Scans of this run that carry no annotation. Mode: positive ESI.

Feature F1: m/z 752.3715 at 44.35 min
{"mz_array": [184.0731, 227.1996, 665.4083, 185.0766, 611.4614, 146.9814, 115.0756, 187.8330, 528.0168, 472.3695, 287.0636, 192.7844],
 "intensity_array": [100, 14, 10, 5, 5, 4, 4, 3, 3, 2, 2, 2]}

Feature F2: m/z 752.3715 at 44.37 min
{"mz_array": [734.8027, 693.7830, 665.6725, 184.1625, 612.7042, 709.8271, 611.8269, 735.8646, 653.8308, 654.8309, 733.8187, 716.8228, 569.6391, 740.8401, 692.9417, 708.8009, 706.8347, 720.8260, 390.4684, 691.6794, 622.8270, 652.9247, 717.8044, 627.7219, 694.8258, 434.4015, 647.9801, 392.4030],
 "intensity_array": [100, 60, 56, 53, 47, 46, 39, 29, 29, 28, 27, 25, 23, 21, 21, 19, 16, 16, 15, 14, 14, 12, 11, 11, 11, 10, 10, 10]}

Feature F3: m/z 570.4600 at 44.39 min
{"mz_array": [369.3555, 570.4626, 123.1168, 368.3522, 370.3584, 124.1201, 329.3243, 312.2975, 395.3705, 311.2942, 328.3207, 451.4333, 241.1429],
 "intensity_array": [100, 45, 43, 42, 26, 16, 7, 7, 5, 4, 4, 2, 2]}

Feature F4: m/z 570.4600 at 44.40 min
{"mz_array": [123.1413, 241.2338, 124.1360, 242.2160, 396.4870, 284.3174, 285.2984],
 "intensity_array": [100, 65, 45, 44, 36, 36, 29]}

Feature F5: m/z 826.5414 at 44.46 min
{"mz_array": [808.7822, 184.0984, 641.8030, 793.2247, 739.8485, 767.8491, 809.9141, 544.5668, 770.7828, 768.8174, 766.8994, 741.5289, 184.8074, 764.8241, 780.9688, 657.4694, 766.1071, 699.8109, 528.5831, 479.3880, 613.5800, 522.4974, 815.3221, 810.5192, 731.8683, 570.8227, 654.8492, 562.6636],
 "intensity_array": [100, 98, 18, 18, 16, 12, 10, 8, 7, 7, 7, 7, 5, 5, 4, 4, 4, 4, 4, 4, 4, 4, 4, 4, 3, 3, 3, 3]}

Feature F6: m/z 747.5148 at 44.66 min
{"mz_array": [184.0731, 185.0766, 564.4654],
 "intensity_array": [100, 13, 8]}

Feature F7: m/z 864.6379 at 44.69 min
{"mz_array": [227.2582, 847.8523, 487.4705, 847.1401, 227.8692, 515.5503, 485.3791, 805.7523, 531.5162, 846.2008],
 "intensity_array": [100, 44, 8, 7, 7, 6, 4, 3, 2, 2]}

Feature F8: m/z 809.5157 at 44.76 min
{"mz_array": [184.0730, 255.2310, 283.2639, 146.9815, 227.1987, 185.0763, 256.2344, 735.9123, 148.8371, 133.0852, 361.0565, 206.1044, 606.1084, 483.5190, 745.3641, 793.9250, 694.7891, 524.8047, 440.0998, 332.0966, 173.8142, 184.7878],
 "intensity_array": [100, 23, 18, 13, 10, 8, 7, 6, 6, 5, 5, 5, 5, 5, 5, 5, 5, 5, 4, 4, 4, 4]}

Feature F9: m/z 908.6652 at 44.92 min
{"mz_array": [255.2449, 227.2226, 549.6425, 573.6455, 891.7742, 311.3459, 848.5806, 890.6349],
 "intensity_array": [100, 65, 31, 23, 18, 9, 8, 6]}

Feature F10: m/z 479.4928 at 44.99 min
{"mz_array": [140.1381, 434.4891, 462.5341, 423.5000, 460.6611, 421.4634, 422.7256, 447.6840],
 "intensity_array": [100, 29, 11, 11, 7, 3, 3, 2]}

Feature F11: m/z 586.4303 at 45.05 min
{"mz_array": [568.7346, 569.5694, 530.5844, 528.6002, 320.2820, 567.7527, 541.5885, 523.4716, 550.8409, 540.2900, 474.5728, 549.6116, 355.6748, 526.5217, 529.5811, 473.6816, 500.3993, 509.1448, 349.6501, 577.8275, 543.7187, 481.5690, 457.4809, 558.6409, 527.3406, 552.6346, 510.7317, 420.8478],
 "intensity_array": [100, 93, 22, 21, 14, 14, 11, 10, 10, 9, 9, 9, 8, 8, 8, 7, 7, 6, 6, 6, 5, 5, 4, 4, 4, 4, 4, 4]}

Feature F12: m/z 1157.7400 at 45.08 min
{"mz_array": [255.2702, 256.2906, 1140.5371, 1141.2614, 283.3505, 299.3529, 284.3536, 1085.6947, 300.2732, 1087.3064, 1152.2393, 885.8555, 691.6856, 1044.0696, 886.8881, 839.8053, 674.6796, 736.7679, 585.6000, 1099.0543, 1139.3129, 630.5554, 751.8519, 608.5170],
 "intensity_array": [100, 34, 23, 19, 7, 7, 7, 6, 4, 4, 3, 3, 3, 3, 3, 3, 3, 2, 2, 2, 2, 2, 2, 2]}

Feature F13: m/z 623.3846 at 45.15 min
{"mz_array": [511.2603, 455.1977, 567.3227, 399.1355],
 "intensity_array": [100, 58, 22, 9]}

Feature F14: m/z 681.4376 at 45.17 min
{"mz_array": [424.5006, 625.4214, 569.6780, 663.7145, 341.7775, 419.3978, 363.3677, 662.8982, 623.7971, 184.2260, 664.6628, 635.7947, 636.8337, 621.6981, 617.7425, 599.7081, 228.2653, 561.6845, 567.5101, 475.6584, 673.0674, 453.5363, 166.2141, 540.4767, 583.7540, 476.3574, 501.8228, 607.5887],
 "intensity_array": [100, 81, 68, 56, 46, 42, 32, 29, 24, 21, 20, 18, 15, 14, 14, 11, 10, 10, 9, 9, 9, 9, 9, 9, 8, 7, 7, 7]}

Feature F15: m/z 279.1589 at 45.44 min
{"mz_array": [205.1037, 149.1205],
 "intensity_array": [100, 16]}

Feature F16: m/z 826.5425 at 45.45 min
{"mz_array": [808.9043, 184.2060, 767.7783, 641.7906, 809.8105, 685.9056, 750.8617, 724.8357, 792.8806, 808.2949, 341.9073, 741.8220, 541.8663, 625.8450, 780.9744, 697.8466, 739.9249, 749.0891, 560.7566, 712.7961, 798.6859, 752.8932, 728.9141, 768.8181, 576.6051, 662.7068, 671.9630, 749.8918],
 "intensity_array": [100, 28, 26, 20, 15, 15, 14, 12, 12, 10, 10, 10, 10, 9, 8, 7, 7, 7, 7, 7, 7, 6, 6, 6, 6, 5, 5, 5]}

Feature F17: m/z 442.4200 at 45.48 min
{"mz_array": [442.4152, 341.3238, 342.3267, 301.2927, 284.2661, 340.3207, 302.2952, 285.2693, 300.2892, 283.2628, 123.1167, 386.3530, 385.3493, 124.1198, 102.0910, 185.1726],
 "intensity_array": [100, 69, 57, 22, 22, 18, 12, 12, 10, 9, 4, 3, 3, 3, 2, 1]}

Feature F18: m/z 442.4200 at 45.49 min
{"mz_array": [343.1008, 303.1650, 355.8139, 422.7379, 372.7312],
 "intensity_array": [100, 8, 2, 2, 2]}

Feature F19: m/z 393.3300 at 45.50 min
{"mz_array": [253.2643, 376.3806, 225.2545, 165.1830, 123.1581, 137.1834, 207.2628, 211.2591, 111.1365, 149.1047, 169.1925, 155.0659, 127.1702, 141.1527, 280.3190],
 "intensity_array": [100, 96, 76, 64, 64, 62, 50, 49, 33, 33, 26, 20, 16, 16, 15]}

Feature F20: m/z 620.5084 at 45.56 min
{"mz_array": [227.2711, 603.6899, 227.9396, 602.8347],
 "intensity_array": [100, 14, 12, 4]}

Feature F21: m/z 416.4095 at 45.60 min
{"mz_array": [398.3685, 399.4430, 371.3863, 380.4510, 388.4326, 187.2213, 129.1337, 356.3483, 164.1624, 188.1526, 361.3428, 246.2253, 387.4701, 359.3229, 135.1743, 149.1515, 290.3148, 319.3195, 407.4306, 310.3028, 408.1796, 123.1102, 374.3300, 389.4730, 312.8475, 345.3655, 375.4493, 143.1515],
 "intensity_array": [100, 56, 24, 12, 11, 10, 9, 9, 9, 8, 8, 7, 7, 6, 6, 6, 6, 6, 5, 5, 5, 5, 5, 5, 5, 4, 4, 4]}

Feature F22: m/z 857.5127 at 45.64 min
{"mz_array": [283.1177, 597.7129, 575.7135, 283.8102, 615.7471, 265.1112],
 "intensity_array": [100, 75, 57, 14, 10, 3]}

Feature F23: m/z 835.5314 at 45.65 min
{"mz_array": [817.7104, 575.7443, 777.0052, 750.7595, 748.7764, 650.6968, 481.4851, 803.8442, 473.4308, 818.8212, 479.5573, 455.5447, 581.5908, 283.2582, 356.2226, 499.5313, 355.3113, 357.2310, 760.0450, 776.2834, 281.1826, 497.4248, 475.4801, 747.8103, 821.2559, 775.0353, 282.1661, 652.9722],
 "intensity_array": [100, 66, 56, 50, 41, 33, 33, 30, 30, 29, 24, 23, 22, 20, 19, 17, 17, 16, 16, 16, 15, 15, 15, 13, 12, 11, 11, 10]}

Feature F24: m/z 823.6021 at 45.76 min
{"mz_array": [340.3211, 823.6038, 623.4988, 284.1855, 123.1169, 202.1071, 402.2122, 366.3366, 283.2635, 324.2168, 422.3996, 705.5781, 166.1590, 583.4666],
 "intensity_array": [100, 33, 32, 17, 14, 11, 10, 6, 6, 4, 3, 3, 2, 2]}

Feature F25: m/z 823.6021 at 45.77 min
{"mz_array": [623.7013, 705.8220, 402.3917, 723.8000, 284.2954, 567.5720, 624.3812, 583.6954, 341.0479, 805.8955, 649.7482, 485.4217],
 "intensity_array": [100, 18, 16, 16, 14, 8, 6, 5, 5, 2, 2, 2]}

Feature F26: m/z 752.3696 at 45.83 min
{"mz_array": [184.1174, 390.4777, 611.7363, 734.7852, 735.7161, 363.4392, 733.9053, 391.4633, 691.8186, 694.7994, 693.6847, 593.7324, 567.5897, 692.7458, 707.7823, 675.8208, 497.5535, 731.3644, 653.7639, 568.5864, 595.3715, 709.7211, 688.8438, 361.8547, 416.3996, 716.9165, 708.7952, 677.7252],
 "intensity_array": [100, 49, 28, 26, 21, 20, 20, 14, 13, 12, 10, 10, 8, 8, 8, 8, 8, 7, 7, 6, 5, 5, 5, 4, 4, 4, 4, 4]}

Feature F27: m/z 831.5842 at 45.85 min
{"mz_array": [283.1467, 571.6835, 549.7970, 813.7560, 283.7535, 495.4400, 493.6041, 589.7880, 575.5708, 646.7994, 595.5773, 483.5397],
 "intensity_array": [100, 52, 45, 11, 11, 8, 6, 5, 4, 4, 2, 2]}

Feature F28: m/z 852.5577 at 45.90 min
{"mz_array": [834.9741, 794.9226, 298.7966, 766.0679, 575.7013, 702.7202, 489.7280, 678.7098, 687.7356, 707.7908, 754.0031, 677.9796, 584.6632, 754.8079, 839.5653, 287.1037, 611.7121, 263.3030, 522.9446, 719.8481, 567.6472, 539.5352, 797.0612, 497.5435, 614.1932, 532.7800, 267.7703, 603.4589],
 "intensity_array": [100, 75, 50, 46, 37, 33, 31, 31, 31, 30, 24, 23, 22, 19, 19, 16, 16, 15, 14, 13, 13, 12, 12, 11, 10, 10, 8, 8]}

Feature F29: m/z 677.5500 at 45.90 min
{"mz_array": [184.0729, 185.0766, 186.0772, 124.9996],
 "intensity_array": [100, 25, 12, 3]}

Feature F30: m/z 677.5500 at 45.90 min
{"mz_array": [184.1549, 185.1613, 659.7383, 186.1519, 658.8578],
 "intensity_array": [100, 29, 15, 10, 5]}

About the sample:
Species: Homo sapiens
Mass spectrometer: LTQ Orbitrap Velos
Study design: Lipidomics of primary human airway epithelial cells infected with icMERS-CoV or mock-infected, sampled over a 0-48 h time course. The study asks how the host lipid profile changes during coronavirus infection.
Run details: time: 48 h; treatment: mock infection; method: lipidomics LC-MS/MS positive mode, HSS T3 column, LTQ Orbitrap Velos; material: primary human airway epithelial cells
Data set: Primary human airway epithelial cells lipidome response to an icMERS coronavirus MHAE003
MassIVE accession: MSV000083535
